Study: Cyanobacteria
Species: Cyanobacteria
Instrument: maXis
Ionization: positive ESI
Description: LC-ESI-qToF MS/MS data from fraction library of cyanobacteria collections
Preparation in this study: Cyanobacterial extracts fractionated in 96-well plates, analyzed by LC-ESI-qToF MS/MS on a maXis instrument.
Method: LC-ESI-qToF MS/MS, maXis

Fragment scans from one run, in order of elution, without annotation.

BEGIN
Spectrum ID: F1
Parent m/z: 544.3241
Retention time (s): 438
Peak m/z|Rel. Int.
119.0889|32.7
147.0309|33.3
176.0670|28.5
184.0820|33.3
211.0751|74.6
213.0958|35.2
250.0789|32.1
250.1041|29.7
257.1173|46.1
262.1722|30.9
278.1066|53.3
299.1666|100.0
321.6509|35.8
339.1523|29.1
356.1789|66.0
405.1843|50.3
446.1973|28.5
448.2158|32.7
460.2118|68.5
461.2105|35.8
462.2097|31.5
475.2232|35.8
487.2590|29.7
488.2452|35.2
489.2132|89.1
490.2086|40.6
498.2676|29.1
501.3485|44.3
END

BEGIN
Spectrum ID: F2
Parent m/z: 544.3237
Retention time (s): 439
Peak m/z|Rel. Int.
138.9023|61.7
151.1047|53.1
211.0722|69.1
212.0793|51.9
212.1083|59.3
226.9558|54.3
229.1221|54.3
233.1089|53.1
237.1484|58.0
241.9277|56.8
243.1114|51.9
342.2061|53.1
343.1748|53.1
356.1768|64.2
401.3126|56.8
423.1009|59.3
423.2155|53.1
425.1538|58.0
431.2846|53.1
451.0933|65.4
458.3188|79.0
490.2678|67.9
497.2002|53.1
500.3425|100.0
513.3185|56.8
526.2509|79.0
541.3384|56.8
542.8069|76.6
END

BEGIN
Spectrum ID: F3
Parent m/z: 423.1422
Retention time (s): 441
Peak m/z|Rel. Int.
137.0943|4.9
179.1031|4.2
211.1436|4.5
218.9171|6.1
222.2534|4.2
236.1415|4.9
251.1595|4.2
262.1786|10.9
263.1333|4.2
265.1998|4.1
281.2246|4.1
299.8690|5.1
328.8818|4.5
356.1896|4.6
375.3017|4.1
387.1204|100.0
388.1233|30.0
389.1176|72.4
390.1190|16.9
391.1199|5.0
END

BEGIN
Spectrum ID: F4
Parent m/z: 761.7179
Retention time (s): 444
Peak m/z|Rel. Int.
250.1721|5.2
262.1767|55.1
263.1778|6.2
323.2528|5.2
374.3031|5.1
391.2452|20.3
392.2464|9.0
392.3129|100.0
393.3152|34.2
394.3193|4.2
END

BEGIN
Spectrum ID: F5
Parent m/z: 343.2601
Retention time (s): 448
Peak m/z|Rel. Int.
108.0408|53.7
116.0707|47.6
131.0665|47.6
143.0818|42.7
145.0952|45.1
146.1156|53.7
165.1326|70.8
175.0169|100.0
186.9169|52.5
214.9288|50.0
218.1289|59.7
229.0712|50.0
233.9301|52.5
265.1481|54.9
279.2229|50.0
307.2461|45.1
311.8636|59.7
324.2472|51.2
327.1918|84.1
337.7636|43.9
339.2353|56.1
341.2501|35.4
END

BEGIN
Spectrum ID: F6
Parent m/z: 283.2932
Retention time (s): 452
Peak m/z|Rel. Int.
98.0692|39.4
133.0968|45.5
139.1079|57.6
149.1288|37.4
150.1351|49.5
157.1214|50.5
161.0969|44.4
165.1604|48.5
207.1302|39.4
219.2128|100.0
220.2157|75.8
225.9973|66.7
235.2980|37.4
237.2180|86.9
248.2445|44.4
267.1584|67.7
268.1633|44.4
268.2990|78.8
281.1941|38.4
END

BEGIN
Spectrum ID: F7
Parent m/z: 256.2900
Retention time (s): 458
Peak m/z|Rel. Int.
102.0920|100.0
107.0523|47.1
107.0852|94.2
123.1177|55.2
124.0135|40.2
139.0408|52.9
141.0871|41.4
147.0381|47.1
158.1545|49.4
163.1454|49.4
178.9860|47.1
188.9817|52.9
189.1212|41.4
197.0280|51.8
201.1408|41.4
204.1062|41.4
205.7783|56.3
213.9205|50.6
214.9175|51.8
221.1454|55.2
234.9566|40.2
237.1146|43.7
237.1894|50.6
237.9735|71.3
END

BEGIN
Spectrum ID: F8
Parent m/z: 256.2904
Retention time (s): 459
Peak m/z|Rel. Int.
95.0854|60.6
96.9905|62.1
107.0832|60.6
119.9591|69.7
129.0266|62.1
130.9662|100.0
163.1493|60.6
166.0928|69.7
183.2301|62.1
183.9658|75.7
185.0688|84.8
187.1072|69.7
195.9041|68.2
196.9107|69.7
203.9442|65.1
205.1394|81.8
212.2041|80.3
214.0108|63.6
214.9188|65.1
215.0453|84.8
215.9918|74.2
219.2057|66.7
236.0192|69.7
237.1853|74.2
246.0303|66.7
249.2019|75.7
254.2426|74.2
254.3195|63.6
END

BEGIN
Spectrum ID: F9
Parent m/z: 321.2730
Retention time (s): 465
Peak m/z|Rel. Int.
129.0851|73.9
131.0890|63.7
135.0552|85.5
136.9998|69.5
153.1242|78.2
169.0209|65.2
187.9980|63.7
191.1429|68.1
200.9825|56.5
207.2133|72.4
220.9320|68.1
222.1166|72.4
222.1374|95.6
231.1079|84.0
234.9014|60.9
240.8918|68.1
241.1729|62.3
246.2015|85.5
270.7233|59.4
272.3397|76.8
273.1779|60.9
278.2457|75.4
279.0694|65.2
287.1543|59.4
296.9332|65.2
303.1091|76.8
313.1714|65.2
319.2207|100.0
END

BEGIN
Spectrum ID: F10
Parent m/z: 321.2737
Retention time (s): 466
Peak m/z|Rel. Int.
97.0982|61.5
147.1157|72.3
163.1465|56.9
171.1124|60.0
182.0896|56.9
201.8891|55.4
205.1221|69.2
207.2191|78.4
224.0424|53.9
241.0402|56.9
241.1205|75.4
242.0390|73.8
243.1702|64.6
244.9638|76.9
260.1046|64.6
260.9428|89.2
269.1869|53.9
279.0994|58.4
280.1508|87.7
281.8786|55.4
297.1803|67.7
300.9135|63.1
303.2002|64.6
307.6677|100.0
319.1896|55.4
319.2223|87.7
319.3255|70.8
END

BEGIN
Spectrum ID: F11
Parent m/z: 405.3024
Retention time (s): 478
Peak m/z|Rel. Int.
149.0221|63.5
159.1191|68.2
218.7902|52.9
235.1150|51.8
242.9189|51.8
263.1297|43.5
265.1897|54.1
266.1757|49.4
276.2017|42.3
281.1798|36.5
282.1860|43.5
290.2478|48.2
293.1977|42.3
299.1848|70.6
307.1881|100.0
317.1985|45.9
340.2175|50.6
341.4187|47.0
345.1346|64.7
350.2695|48.2
351.0818|42.3
359.9165|48.2
363.3105|43.5
371.6866|41.2
385.8082|44.7
389.2629|48.2
403.1691|45.9
END

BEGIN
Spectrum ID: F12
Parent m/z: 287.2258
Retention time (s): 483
Peak m/z|Rel. Int.
55.9514|24.3
103.0734|27.7
105.0708|31.8
113.1291|37.2
125.0972|27.0
131.1029|31.8
137.1282|25.0
145.0999|33.8
146.1155|33.8
147.0695|31.1
158.1184|35.8
182.8020|40.6
198.1831|38.5
207.1706|30.4
214.2408|28.4
220.9306|48.7
225.1520|29.1
241.2753|27.0
243.2336|62.2
244.2346|100.0
246.1176|37.2
253.1436|35.1
257.1737|34.5
262.2483|27.0
266.1500|29.1
280.2144|26.4
285.0009|34.5
285.2087|27.7
END

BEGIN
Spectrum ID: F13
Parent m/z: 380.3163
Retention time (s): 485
Peak m/z|Rel. Int.
107.9622|38.4
155.1403|50.5
159.1234|43.4
165.1275|47.5
168.0268|35.3
176.0197|37.4
189.0393|44.5
189.1268|50.5
240.1826|45.4
250.0761|57.6
254.1074|42.4
264.9262|38.4
279.8850|45.4
280.1946|35.3
281.1777|36.4
295.2084|35.3
300.2173|51.5
305.2069|100.0
306.2251|45.4
317.1636|60.6
317.1975|51.5
323.2341|35.3
339.8806|36.4
353.1808|38.4
359.0382|44.5
378.2407|33.3
378.3160|37.4
END

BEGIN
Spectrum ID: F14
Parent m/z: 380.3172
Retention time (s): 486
Peak m/z|Rel. Int.
107.9683|62.7
111.0541|73.3
137.0583|69.3
145.9432|58.6
147.1178|81.4
157.1292|54.7
184.0767|60.0
204.1091|65.3
251.0522|88.0
259.0758|74.7
266.0721|64.0
279.0764|53.3
293.7979|65.3
294.1186|53.3
295.7896|52.0
301.1467|65.3
305.2172|72.0
306.2109|62.7
313.2387|58.6
318.2841|60.0
334.8916|58.6
339.1654|77.3
341.1985|54.7
342.2063|57.3
342.6555|65.3
358.2202|53.3
377.2912|74.7
378.3046|100.0
END

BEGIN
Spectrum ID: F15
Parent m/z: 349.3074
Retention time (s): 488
Peak m/z|Rel. Int.
125.1328|28.9
133.1016|29.7
136.1490|29.7
148.0145|33.9
153.0604|28.9
168.0395|45.5
200.1628|28.9
207.1362|32.2
216.9167|35.5
223.1441|32.2
251.1215|32.2
265.1996|38.0
280.8875|38.0
283.8029|31.4
291.2319|54.5
299.1905|40.5
301.0760|45.5
306.7403|44.6
308.1672|43.8
312.1057|30.6
332.3149|34.7
345.2427|100.0
347.1733|38.8
347.2513|57.8
347.3064|31.4
END

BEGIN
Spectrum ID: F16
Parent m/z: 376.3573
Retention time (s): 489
Peak m/z|Rel. Int.
77.0863|45.3
96.9964|59.3
131.8535|40.7
157.1020|60.5
171.9830|72.1
195.0472|47.7
200.0080|74.4
203.1182|54.7
237.2159|40.7
243.1301|46.5
246.1270|50.0
295.1056|40.7
307.0855|60.5
313.1965|40.7
321.1766|57.0
333.2043|47.7
333.8875|43.0
374.3117|100.0
END

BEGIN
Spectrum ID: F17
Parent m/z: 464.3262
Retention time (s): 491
Peak m/z|Rel. Int.
145.0951|67.2
146.1107|93.4
178.9965|68.9
198.0962|62.3
211.1127|65.6
216.0823|65.6
221.0861|62.3
265.1705|73.8
284.9639|80.3
300.1687|85.2
304.0559|80.3
316.2108|83.6
317.1172|75.4
337.2442|73.8
349.2502|77.1
351.8644|73.8
353.1579|64.0
364.3240|95.1
372.9462|64.0
387.0797|62.3
401.0934|100.0
403.3201|67.2
420.3020|67.2
420.8406|80.3
423.8912|65.6
431.6690|80.3
443.2044|91.8
447.3527|62.3
END

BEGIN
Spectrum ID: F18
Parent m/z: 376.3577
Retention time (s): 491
Peak m/z|Rel. Int.
117.0652|61.7
156.0684|59.2
179.1030|45.7
199.0186|50.6
220.0843|56.8
233.9481|58.0
240.9056|45.7
242.0794|56.8
252.1062|64.2
273.2207|53.1
300.1928|45.7
331.1769|55.5
340.1847|51.8
345.8154|60.5
353.2065|44.4
356.2908|45.7
359.3017|100.0
363.8950|58.0
373.2652|45.7
374.2114|44.4
374.2527|43.2
END

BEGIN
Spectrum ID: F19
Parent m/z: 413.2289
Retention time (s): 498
Peak m/z|Rel. Int.
95.0484|19.2
151.0751|17.5
152.0476|26.3
155.1026|19.2
189.0852|16.3
195.1385|20.4
197.1308|22.9
201.1601|17.1
203.0525|17.9
221.0649|17.5
227.0543|19.2
235.0903|32.5
255.2049|17.1
273.0284|100.0
273.1455|20.8
276.9624|18.3
278.0695|17.1
285.1378|17.1
310.1502|16.7
315.0507|16.3
344.1036|18.8
353.7836|20.8
373.1760|17.1
390.2759|16.7
393.2927|21.3
397.2721|17.9
411.2054|17.1
411.3291|19.2
END

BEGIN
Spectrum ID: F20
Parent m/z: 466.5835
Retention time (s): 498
Peak m/z|Rel. Int.
98.9776|66.7
130.9773|64.0
140.0629|48.0
192.9323|52.0
242.2840|76.0
243.2816|58.7
251.0504|33.4
254.1095|50.7
260.9360|57.4
333.0800|46.7
356.2525|68.0
423.3048|53.3
424.1765|40.0
457.1345|77.4
463.3367|73.4
464.2749|100.0
END

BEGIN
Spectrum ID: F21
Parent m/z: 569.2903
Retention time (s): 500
Peak m/z|Rel. Int.
146.1202|44.8
161.0693|43.0
177.0320|38.3
182.9042|43.9
211.1618|37.4
226.9502|100.0
255.0941|36.4
263.1202|37.4
266.1790|37.4
272.1298|43.9
294.9516|56.1
315.8075|35.5
350.8955|35.5
360.9971|48.6
371.1653|35.5
402.2657|32.7
408.2138|39.2
414.1892|35.5
431.9170|44.8
436.1036|33.6
469.3271|37.4
481.3257|35.5
493.2283|42.0
508.8472|50.5
534.5683|33.6
538.2872|48.6
543.7437|33.6
556.1647|35.5
END

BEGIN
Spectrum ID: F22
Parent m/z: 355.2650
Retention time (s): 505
Peak m/z|Rel. Int.
116.0019|65.7
123.1198|54.3
124.1198|52.9
145.0998|67.1
168.1426|68.6
207.1704|68.6
214.1124|61.4
220.0517|68.6
249.1828|60.0
259.1588|90.0
265.0990|71.4
268.1497|62.9
271.2343|61.4
275.0357|54.3
279.1593|55.7
287.1949|61.4
288.9157|62.9
295.2899|100.0
299.1899|81.4
302.2957|77.2
312.3129|54.3
313.2912|57.2
314.2852|70.0
315.2842|58.6
325.2233|62.9
335.2941|75.8
353.2213|72.9
353.2587|55.7
END

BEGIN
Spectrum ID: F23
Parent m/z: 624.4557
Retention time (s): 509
Peak m/z|Rel. Int.
164.1019|13.0
192.1318|17.5
206.1519|22.5
235.1673|15.0
250.1766|15.1
292.1906|41.9
293.1934|100.0
294.1958|15.1
298.1507|13.4
308.1826|43.1
325.1814|26.6
333.1216|12.8
340.1542|16.3
358.1734|15.3
439.2335|21.6
440.2062|14.0
441.2106|13.8
441.2446|13.8
442.2218|34.4
442.2721|20.4
443.2502|19.0
456.2360|19.8
470.2570|13.0
471.2214|25.4
524.2993|30.5
540.2965|47.2
542.3094|17.7
622.3752|47.8
END

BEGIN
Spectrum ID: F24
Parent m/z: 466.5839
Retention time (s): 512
Peak m/z|Rel. Int.
82.0661|51.8
95.0795|50.6
138.9256|62.9
152.0526|62.9
162.0631|56.8
177.1643|50.6
190.0936|48.2
218.0433|64.2
219.0669|64.2
237.0700|92.6
238.0745|48.2
238.1144|49.4
262.0657|61.8
265.1735|60.5
317.0496|51.8
317.6912|51.8
330.9116|100.0
334.3067|87.6
352.3280|55.5
359.2901|48.2
361.2653|60.5
373.7148|48.2
390.2960|48.2
392.1615|51.8
416.7968|70.3
421.2159|56.8
454.6921|51.8
464.3400|66.6
END

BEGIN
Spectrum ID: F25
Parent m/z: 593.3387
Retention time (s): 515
Peak m/z|Rel. Int.
263.1278|14.0
271.0804|11.6
387.1970|10.1
431.1847|11.6
432.1972|14.4
434.2408|19.1
447.2160|11.2
459.2174|10.5
460.2261|24.5
461.2256|25.7
462.2358|13.6
464.2287|9.9
475.1990|9.7
477.8006|11.0
493.2447|11.4
495.5819|10.5
505.2266|9.9
507.2774|15.6
521.2528|10.3
533.2541|100.0
534.2591|54.5
535.4012|10.3
547.2317|12.4
547.2694|16.6
560.2777|13.0
561.2786|19.3
562.2961|12.2
590.4048|13.6
END

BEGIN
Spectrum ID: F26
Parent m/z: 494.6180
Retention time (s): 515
Peak m/z|Rel. Int.
139.0336|100.0
158.9626|45.3
212.0474|41.1
221.1393|42.1
227.7597|37.9
242.9531|36.8
250.0599|50.5
253.0643|41.1
256.1821|58.9
288.9139|48.4
311.2968|45.3
313.1716|57.9
319.1683|38.9
345.2678|29.5
369.2769|35.8
381.1288|64.2
382.1628|37.9
390.2569|37.9
451.3175|46.3
453.0518|37.9
453.2213|46.3
462.2502|43.2
469.3055|36.8
475.1339|38.9
492.3890|43.2
492.7909|43.2
END

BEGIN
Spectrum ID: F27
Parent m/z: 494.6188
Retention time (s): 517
Peak m/z|Rel. Int.
105.0686|51.9
132.0339|39.6
192.0491|41.5
194.0312|50.0
253.0705|40.6
270.3174|33.0
292.2784|33.0
301.1758|33.0
318.2056|50.0
334.2143|53.7
337.1050|39.6
356.9067|45.3
359.2184|35.8
360.0674|46.2
374.1918|59.4
381.1985|37.7
404.2593|33.9
414.2537|33.9
443.1328|35.8
449.3071|50.9
454.1746|46.2
457.3303|38.7
468.2110|35.8
471.2901|40.6
474.2970|37.7
476.3705|38.7
476.8875|41.5
492.5521|100.0
END

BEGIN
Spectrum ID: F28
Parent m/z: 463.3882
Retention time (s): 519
Peak m/z|Rel. Int.
133.0832|24.9
135.0484|39.1
162.0672|28.0
167.1534|23.3
180.0773|70.3
181.0495|25.9
182.0807|35.4
191.0648|38.6
197.0819|31.2
198.0907|31.7
203.0359|32.3
209.0766|37.0
212.0659|28.0
285.1890|28.0
289.2557|23.8
313.1049|23.8
314.2219|29.1
350.7876|23.8
351.2847|37.6
352.2873|26.5
412.3651|23.3
428.2159|25.9
433.2290|24.9
443.3553|31.7
445.3290|50.2
460.3445|23.8
460.4213|23.3
461.3251|100.0
END

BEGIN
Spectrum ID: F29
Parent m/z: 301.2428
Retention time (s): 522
Peak m/z|Rel. Int.
98.1028|11.3
113.1269|10.5
122.0580|11.6
124.1176|11.6
132.1118|11.6
137.9635|15.1
138.0874|10.8
138.1365|10.2
139.1487|16.4
149.1349|15.9
174.1567|12.9
187.1697|11.0
202.1806|12.1
215.1445|11.9
222.2414|11.0
240.2383|36.7
241.2381|10.5
242.2481|10.8
257.2446|45.3
258.1562|13.5
258.2500|100.0
259.2523|17.5
261.1487|14.8
275.1283|11.0
276.2596|29.9
294.1253|11.6
299.3201|7.0
END

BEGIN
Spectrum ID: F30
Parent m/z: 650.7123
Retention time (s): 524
Peak m/z|Rel. Int.
167.0455|20.9
176.9898|24.1
263.2593|22.1
266.2841|71.1
267.2871|28.1
284.2953|51.8
285.3003|79.6
302.3170|22.5
310.1897|24.9
311.1706|43.8
329.1774|26.5
356.1935|35.8
365.1908|22.1
381.2148|21.7
395.3268|49.8
419.2221|29.3
570.3600|22.1
602.4133|28.5
607.4269|39.4
608.4258|26.1
614.6229|34.5
625.4374|36.6
626.4368|29.7
632.6342|100.0
633.6310|66.3
647.4483|45.8
647.4607|24.1
647.6475|21.7
END

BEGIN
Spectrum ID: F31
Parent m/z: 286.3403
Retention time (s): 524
Peak m/z|Rel. Int.
128.9204|15.5
175.1075|16.3
179.0712|16.7
220.9354|17.9
262.9268|13.9
284.2940|100.0
284.3263|17.1
END

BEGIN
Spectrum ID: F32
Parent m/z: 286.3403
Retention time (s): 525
Peak m/z|Rel. Int.
97.0650|12.6
127.1485|9.8
132.9181|11.6
133.0993|11.8
138.8602|13.1
141.9463|10.3
149.1350|13.9
151.8910|10.0
156.9023|12.6
160.0861|11.3
166.8115|14.1
185.1284|9.5
188.0992|14.4
209.0738|9.5
209.8743|9.5
212.0215|11.3
219.1880|11.8
220.9326|11.1
225.0326|12.3
227.0758|9.3
244.1395|16.2
244.9641|12.6
249.2585|9.0
251.1406|14.9
268.1175|10.5
269.2394|12.1
269.3015|11.6
284.2928|100.0
END

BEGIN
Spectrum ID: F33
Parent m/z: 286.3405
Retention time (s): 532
Peak m/z|Rel. Int.
196.0491|4.3
220.9337|4.1
284.2952|100.0
END

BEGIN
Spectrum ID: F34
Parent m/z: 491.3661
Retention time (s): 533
Peak m/z|Rel. Int.
126.9804|82.8
163.0681|60.4
165.0867|75.9
166.1186|70.7
168.0501|74.2
173.0285|65.5
220.9356|77.6
242.2821|67.2
243.2917|82.8
263.1109|72.4
275.8552|70.7
288.9229|84.5
301.2180|74.2
318.2241|69.0
326.0448|62.1
329.0662|67.2
369.3358|60.4
371.3193|63.8
376.6755|67.2
394.8978|87.9
395.1192|100.0
413.2127|65.5
419.1776|75.9
420.1028|69.0
435.1575|60.4
453.3408|75.9
489.3524|67.2
END

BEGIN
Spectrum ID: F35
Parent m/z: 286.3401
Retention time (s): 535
Peak m/z|Rel. Int.
98.9600|7.7
106.9803|4.7
110.9766|4.9
111.1171|4.7
113.9836|13.1
128.0341|7.1
135.1156|5.5
144.0988|5.8
144.9922|5.8
155.0858|6.4
171.0320|5.3
171.8605|4.9
207.0333|5.5
220.9350|5.7
225.0506|5.5
225.1461|5.2
227.2349|5.1
228.1566|9.0
232.9299|6.4
235.1568|11.6
241.0468|5.3
253.1660|5.3
260.1596|6.9
268.3059|5.2
271.0841|4.9
281.0312|5.7
282.3235|6.0
284.2947|100.0
END

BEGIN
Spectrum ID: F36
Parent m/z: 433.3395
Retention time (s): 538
Peak m/z|Rel. Int.
127.0070|41.3
149.0230|39.4
158.9662|43.3
180.9449|43.3
184.8818|75.0
195.0606|41.3
226.9512|100.0
227.9578|63.5
270.0329|58.7
272.2313|59.6
294.9428|38.5
314.8285|38.5
319.1752|51.9
331.2345|55.8
335.2918|39.4
353.1239|43.3
354.7972|39.4
358.2875|46.2
361.1934|44.2
363.2117|39.4
366.2974|42.3
378.1783|51.0
395.6919|46.2
395.7592|64.4
410.1977|48.1
415.3113|42.3
430.8050|42.3
431.1618|56.7
END

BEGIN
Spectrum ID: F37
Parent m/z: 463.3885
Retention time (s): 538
Peak m/z|Rel. Int.
135.0505|74.2
152.0747|78.6
189.1291|68.5
211.0893|57.1
232.0496|50.0
240.1050|75.7
242.2897|74.2
256.9181|67.1
268.2930|54.3
326.9032|61.4
351.2383|52.9
393.2102|71.4
396.3531|54.3
408.2054|61.4
419.2376|70.0
460.2874|100.0
END

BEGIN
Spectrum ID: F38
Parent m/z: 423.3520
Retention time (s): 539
Peak m/z|Rel. Int.
121.0948|33.6
123.1154|39.2
135.1176|33.6
147.1128|36.0
151.0753|36.0
161.1323|40.0
185.0888|50.4
217.1686|43.2
220.9302|43.2
270.1736|48.0
271.2375|44.8
288.9227|46.4
293.2760|37.6
297.2845|40.0
314.2053|39.2
323.2227|47.2
332.2130|38.4
342.3079|49.6
347.1892|35.2
359.3241|36.0
363.2892|37.6
390.6892|52.0
395.1420|40.8
405.3394|48.0
406.3391|62.4
409.3077|56.0
420.3465|35.2
421.3246|100.0
END

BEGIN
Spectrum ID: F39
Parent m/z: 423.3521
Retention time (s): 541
Peak m/z|Rel. Int.
47.9971|50.0
109.1004|56.0
119.0866|54.0
123.1175|100.0
125.0925|50.0
135.1182|49.0
137.1303|47.0
146.1057|45.0
149.1299|46.0
219.1788|51.0
220.9305|50.0
226.1499|45.0
226.9495|46.0
274.2540|47.0
291.3050|45.0
295.2020|54.0
295.2384|45.0
297.2041|50.0
297.2521|46.0
308.1563|45.0
313.2039|48.0
342.2996|47.0
345.1936|45.0
345.3082|51.0
372.1852|47.0
382.1741|45.0
405.3324|77.0
421.2543|72.0
END

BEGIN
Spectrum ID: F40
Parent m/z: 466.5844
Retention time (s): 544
Peak m/z|Rel. Int.
137.0232|52.5
139.1063|61.3
158.9575|50.0
184.9874|57.5
189.0526|57.5
212.9581|55.0
243.2819|100.0
257.1195|58.7
262.9299|56.2
302.2438|52.5
323.7989|47.5
327.6629|50.0
333.2511|48.8
336.3019|50.0
362.9427|61.3
379.9333|62.5
391.2125|62.5
399.3278|50.0
404.7916|55.0
410.3309|55.0
422.3152|47.5
435.3724|80.0
435.7544|55.0
442.1701|58.7
444.3107|47.5
463.3294|55.0
464.3168|50.0
464.3712|48.8
END

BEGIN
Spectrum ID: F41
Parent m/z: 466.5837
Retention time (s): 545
Peak m/z|Rel. Int.
123.9602|45.2
139.9948|56.0
142.9935|56.0
152.0698|56.0
155.9706|47.6
168.0583|63.1
170.0702|58.3
197.0612|45.2
214.1706|44.0
222.1285|48.8
242.2820|48.8
283.1126|56.0
298.2473|46.4
314.2851|47.6
317.2496|46.4
327.2128|46.4
332.9460|53.6
349.2238|54.8
357.3128|45.2
404.2914|45.2
413.4766|46.4
422.2742|52.4
431.7431|46.4
447.1504|45.2
449.3325|65.5
464.1642|50.0
464.3303|100.0
464.9691|50.0
END

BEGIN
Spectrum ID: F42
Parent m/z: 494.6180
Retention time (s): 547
Peak m/z|Rel. Int.
125.0926|55.3
139.0054|56.6
170.0754|65.8
174.0162|50.0
175.1177|57.9
179.0602|85.5
210.9650|56.6
214.1531|68.4
224.1258|67.1
226.9506|59.2
242.2835|52.6
270.3208|76.3
273.1053|55.3
288.9240|100.0
305.2990|76.3
346.9333|55.3
362.9285|94.8
416.1755|54.0
424.1776|51.3
442.2076|51.3
446.2923|72.4
450.2971|56.6
453.3227|57.9
454.3327|57.9
467.2342|77.7
487.3771|56.6
492.3149|51.3
492.5418|56.6
END

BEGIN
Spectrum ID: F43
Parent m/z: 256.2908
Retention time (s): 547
Peak m/z|Rel. Int.
77.0844|48.9
88.0233|54.4
98.0770|100.0
159.1381|43.3
165.1290|40.0
181.0654|41.1
192.9380|52.2
195.1692|45.6
216.8930|44.5
223.0606|40.0
224.2032|73.4
227.1324|38.9
238.2567|100.0
240.1420|56.7
241.0586|40.0
243.0491|41.1
END

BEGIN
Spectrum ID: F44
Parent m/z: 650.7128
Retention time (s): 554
Peak m/z|Rel. Int.
101.0573|22.0
215.0338|20.5
226.9475|48.3
258.0298|22.9
266.2841|43.4
268.2936|24.4
284.2962|79.0
312.8940|25.4
326.1920|23.9
335.2895|23.4
339.2499|26.8
343.0131|26.8
353.2705|34.6
357.1819|22.9
381.1488|22.4
424.8959|20.5
443.2426|21.0
494.2724|22.0
516.9454|25.8
613.7761|24.9
621.1975|21.5
630.6099|33.2
632.6365|100.0
633.7875|25.8
634.6164|22.0
634.6594|25.8
647.4308|28.3
648.4411|26.3
END

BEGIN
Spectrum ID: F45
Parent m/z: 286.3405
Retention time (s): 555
Peak m/z|Rel. Int.
75.0698|24.6
95.0875|25.1
132.0456|30.3
185.0122|30.3
192.0358|25.1
200.8956|20.6
208.9647|29.7
213.9906|21.7
218.9144|20.6
220.9329|24.0
220.9888|21.1
225.0925|21.7
226.9532|21.7
238.1180|20.6
240.1550|27.4
243.8911|21.1
250.8508|20.0
253.1629|23.4
256.2646|53.7
261.1716|25.7
268.2976|28.6
269.3279|25.1
284.2969|100.0
284.3338|50.9
END

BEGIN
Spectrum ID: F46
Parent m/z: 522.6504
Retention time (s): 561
Peak m/z|Rel. Int.
224.0930|43.4
253.0199|41.6
270.3143|37.2
277.1118|35.4
283.2632|46.0
299.0560|37.2
318.8697|33.6
323.1690|33.6
331.9447|39.0
359.9882|36.3
361.6890|39.8
444.7343|42.5
453.1745|42.5
453.3165|39.8
475.0036|37.2
475.3116|38.1
480.0691|48.7
482.3213|31.9
519.2542|39.0
519.5898|54.9
520.2612|33.6
520.5663|100.0
END

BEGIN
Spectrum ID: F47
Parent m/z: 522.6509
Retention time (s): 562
Peak m/z|Rel. Int.
135.0828|55.5
163.0726|35.4
184.8865|43.4
185.8875|41.4
219.0432|41.4
262.8874|41.4
320.8729|45.5
320.9442|36.4
346.7144|52.5
371.1724|48.5
387.2669|36.4
388.2307|35.4
388.8463|36.4
391.2514|49.5
395.7312|46.5
411.1692|44.5
415.1448|40.4
422.2452|40.4
426.1588|36.4
485.3653|44.5
490.2845|38.4
519.2886|27.3
520.5792|100.0
END

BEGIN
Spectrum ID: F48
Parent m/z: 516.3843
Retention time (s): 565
Peak m/z|Rel. Int.
160.0355|31.5
184.8900|38.6
206.0378|38.6
219.0524|100.0
242.9323|52.0
270.2162|35.4
274.0727|34.7
274.1619|31.5
275.1149|39.4
327.1120|32.3
331.2310|33.9
333.2729|34.7
342.3090|33.9
365.3081|33.9
382.8593|31.5
383.8332|33.1
451.3466|33.9
453.3355|40.2
457.2670|33.1
457.3223|32.3
475.2032|33.9
479.3431|43.3
485.3149|34.7
504.1273|33.1
513.3607|42.5
513.6112|44.1
514.2202|34.7
514.3539|44.9
END

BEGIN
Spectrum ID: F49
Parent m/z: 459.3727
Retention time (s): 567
Peak m/z|Rel. Int.
125.1302|37.4
157.1013|39.3
158.9723|38.3
166.0477|100.0
207.1386|38.3
228.8778|35.5
245.1129|45.8
260.9456|52.4
286.2175|37.4
299.1932|45.8
311.2023|45.8
315.1884|36.5
343.1642|38.3
349.2903|39.3
355.0592|39.3
357.2715|42.0
383.4546|59.8
385.2475|43.0
402.3368|48.6
415.2541|60.8
423.3865|44.9
435.9490|46.7
443.3109|81.4
446.3044|41.1
456.3300|37.4
456.4483|43.0
457.3092|70.1
457.3556|42.0
END

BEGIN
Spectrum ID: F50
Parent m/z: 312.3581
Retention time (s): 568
Peak m/z|Rel. Int.
107.9681|42.7
119.0866|53.7
124.0055|57.3
158.9650|47.6
167.0323|61.0
189.1647|42.7
197.9532|53.7
200.0921|50.0
226.9735|43.9
227.0574|52.4
242.9281|50.0
254.0907|54.9
310.2992|100.0
END

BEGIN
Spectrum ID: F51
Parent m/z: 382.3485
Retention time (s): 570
Peak m/z|Rel. Int.
125.1339|78.0
129.0672|69.5
137.0932|62.7
158.1283|81.4
159.1142|79.7
161.1324|93.2
171.1151|64.4
189.1649|76.3
190.9011|61.0
213.1702|67.8
225.1698|71.2
245.2287|59.3
289.2561|67.8
310.2664|62.7
325.2903|74.6
335.2156|66.1
340.7684|74.6
343.1392|66.1
345.3086|59.3
353.7976|94.9
379.3558|62.7
380.3486|100.0
END
